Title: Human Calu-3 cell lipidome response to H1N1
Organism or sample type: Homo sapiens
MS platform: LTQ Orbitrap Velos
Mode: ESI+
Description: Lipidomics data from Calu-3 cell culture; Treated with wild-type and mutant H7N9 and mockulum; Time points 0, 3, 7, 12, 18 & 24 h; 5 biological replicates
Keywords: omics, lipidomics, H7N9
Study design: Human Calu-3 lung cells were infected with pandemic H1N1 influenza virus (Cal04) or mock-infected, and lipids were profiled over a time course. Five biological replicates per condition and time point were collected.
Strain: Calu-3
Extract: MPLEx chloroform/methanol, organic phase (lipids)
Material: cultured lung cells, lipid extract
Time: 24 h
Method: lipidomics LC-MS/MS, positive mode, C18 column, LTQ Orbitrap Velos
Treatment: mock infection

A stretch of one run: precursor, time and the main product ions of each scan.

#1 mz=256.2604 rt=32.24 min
strong (>30%): 196.1752 238.1844 239.2352
medium (5-30%): 141.1760 142.1313 162.0587 171.2215 185.0843 197.0972 213.1401 214.1667 224.0039
weak (<5%): 129.1382 169.1624 173.0681 212.0824

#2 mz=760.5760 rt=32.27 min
strong (>30%): 183.9958 743.5415
medium (5-30%): 485.2783 575.5247 617.4600 742.3760
weak (<5%): 704.4727

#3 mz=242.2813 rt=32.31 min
strong (>30%): 224.2535 225.1391
medium (5-30%): 110.1411 122.1246 123.0014 165.1149 167.9821 169.1284 178.9599 181.9918 198.8511 200.1209 200.8991 206.1136 214.0842
weak (<5%): 110.9424 139.1731

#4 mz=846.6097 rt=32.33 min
strong (>30%): 661.7367 828.5177
medium (5-30%): 561.2335 748.6808 759.6038 761.4348 787.6604 803.7380 829.7712 846.6038
weak (<5%): 184.1427 639.5622

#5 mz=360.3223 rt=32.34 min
strong (>30%): 105.0686 122.0949 360.3248
medium (5-30%): 91.0531 119.0841 268.2962 320.8503
weak (<5%): 229.9205

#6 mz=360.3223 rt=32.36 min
strong (>30%): 105.0858 122.0919
medium (5-30%): 240.2241 300.1737 343.2548
weak (<5%): 328.3634

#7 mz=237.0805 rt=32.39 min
strong (>30%): 116.9667 195.0337
medium (5-30%): 134.9770 237.0805

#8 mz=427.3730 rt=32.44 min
strong (>30%): 101.0586 111.0428 129.0530
medium (5-30%): 147.0634 269.2081 385.2861
weak (<5%): 367.2766

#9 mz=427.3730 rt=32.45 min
strong (>30%): 269.1609
medium (5-30%): 129.0025 287.1881 367.2300 409.3114
weak (<5%): 111.0860 410.3092

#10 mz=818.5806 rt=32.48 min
strong (>30%): 633.6527 731.4590 800.5908
medium (5-30%): 184.0029 482.1869 677.5948 733.6326 759.4938 764.5814 801.5082
weak (<5%): 299.0927 394.2653 620.3487 719.6274 738.1263 760.1650 786.7946 791.0537

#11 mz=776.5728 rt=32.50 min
strong (>30%): 184.0008 591.5930 635.6428 758.7549
medium (5-30%): 265.2656 309.7342 337.1801 351.1973 355.4406 369.2186 465.3380 478.3957 481.2848 493.3977 516.4054 522.3684 542.4121 561.3571 592.2410 593.6466 617.8035 650.0975 654.0297 676.3082 678.4803 699.7010 718.6157 732.1622 733.7120 734.3164 759.6860 766.3777
weak (<5%): 292.1833 471.3009 547.1302 691.7181

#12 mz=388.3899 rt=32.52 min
strong (>30%): 371.2993 388.3885
medium (5-30%): 370.2439
weak (<5%): 279.0873 296.3589 330.1570 343.1422 347.3198 356.7249

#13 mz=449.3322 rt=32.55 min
strong (>30%): 393.1853 431.3174
medium (5-30%): 129.0746 191.1772 243.0110 271.2973 281.0199 290.1584 346.9617 351.2966 364.1689 369.0090 375.2593 389.1471 391.0833 404.3027 413.2485 417.1745 419.4827 420.4506 423.0179 432.3743 440.3268 440.9724
weak (<5%): 265.3322 407.8785

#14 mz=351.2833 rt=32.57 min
strong (>30%): 333.3020 351.2826
medium (5-30%): 237.1460 275.2438 287.2265 291.1699 293.1897 295.0146 307.2330 309.3201 315.3233
weak (<5%): 127.0151 263.0725 269.0548 306.1809

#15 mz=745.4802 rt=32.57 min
strong (>30%): 184.0709
medium (5-30%): 117.0685 185.0743 193.0985 219.1714
weak (<5%): 745.4787

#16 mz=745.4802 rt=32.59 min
strong (>30%): 219.0663 728.4526
medium (5-30%): 183.9597 672.2607 727.7379
weak (<5%): 203.0628

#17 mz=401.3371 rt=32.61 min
strong (>30%): 365.3008 383.2975
medium (5-30%): 257.2577 271.1846 301.0311 311.3539 342.3269 384.3109 392.7649 401.3405
weak (<5%): 149.1945 159.1306 175.1132 177.1230 219.2539 239.1839 247.2029 303.1654

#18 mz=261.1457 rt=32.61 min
strong (>30%): 109.1118 121.1001 135.1150 143.0838 149.1300 175.0825 187.9366 204.0414 215.8484 233.0686 243.1710

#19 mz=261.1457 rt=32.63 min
strong (>30%): 201.1988 243.1514
medium (5-30%): 123.0209 137.1223 147.1301 149.0801 156.0663 161.1997 167.1944 175.0166 177.0800 181.1802 189.2183 203.1136 205.0486 215.1826 219.1813 225.1259 229.2553 244.1115
weak (<5%): 87.1154 135.1059 204.1968 217.0746

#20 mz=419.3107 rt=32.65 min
strong (>30%): 127.0798 275.0356 293.1388
medium (5-30%): 85.1106 149.0612 265.2342 359.1665 363.1216 401.3510 402.3614 419.3082

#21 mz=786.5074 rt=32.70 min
strong (>30%): 184.0681
medium (5-30%): 568.5549 640.3404 668.5143 701.2545 727.3918 730.5619
weak (<5%): 601.7781 674.3041

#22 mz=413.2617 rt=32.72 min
strong (>30%): 255.1563 269.1775 301.0696 357.2146 395.2615
medium (5-30%): 129.1062 273.0809 287.1458 301.9221 310.2594 313.2117 352.9977 355.1850 356.2911 371.2198 377.2583 396.2939
weak (<5%): 268.2365 299.2566

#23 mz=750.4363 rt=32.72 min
strong (>30%): 750.4366
medium (5-30%): 184.0711 219.1716 314.1074 370.1697 532.2712
weak (<5%): 152.0049 185.0746 185.0914 241.1533 588.3329

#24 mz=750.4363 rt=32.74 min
strong (>30%): 314.0662 532.3152
medium (5-30%): 370.1496 533.3284 588.4310

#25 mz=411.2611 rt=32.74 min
strong (>30%): 175.0131 231.0749
medium (5-30%): 125.1309 327.0738 355.1984
weak (<5%): 217.0150

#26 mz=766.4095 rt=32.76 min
strong (>30%): 184.0708 766.4079
medium (5-30%): 133.0844 146.9801 247.2040 291.2263 583.4235 668.4645 707.4809
weak (<5%): 625.5106

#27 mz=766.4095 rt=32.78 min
strong (>30%): 625.5953 707.5641 748.4640 749.4902
medium (5-30%): 184.0765 309.2642 431.3716 482.2184 483.2931 548.4542 581.6367 583.6453 604.5232 631.2161 644.5086 668.6044 680.4602 681.4316 708.5121 718.0343 723.5203 724.7339 750.3051
weak (<5%): 403.4374 432.4088 492.5862 493.4361 508.3481 558.4303 564.7380 645.1294 654.4731 682.0490 706.2302 729.8677

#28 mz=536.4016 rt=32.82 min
strong (>30%): 536.4007
medium (5-30%): 104.1059 181.0238 184.0710 240.0965 281.0477 299.0581
weak (<5%): 124.9984 149.0431 344.9726 415.0316

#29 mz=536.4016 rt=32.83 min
strong (>30%): 503.1298 518.5544 519.1662
medium (5-30%): 180.9659 240.1071 281.0059 520.1191
weak (<5%): 184.0458 504.1688 528.5851

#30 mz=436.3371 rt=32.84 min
strong (>30%): 98.9830
medium (5-30%): 124.9982 149.0216 184.0705 210.9471 212.9437
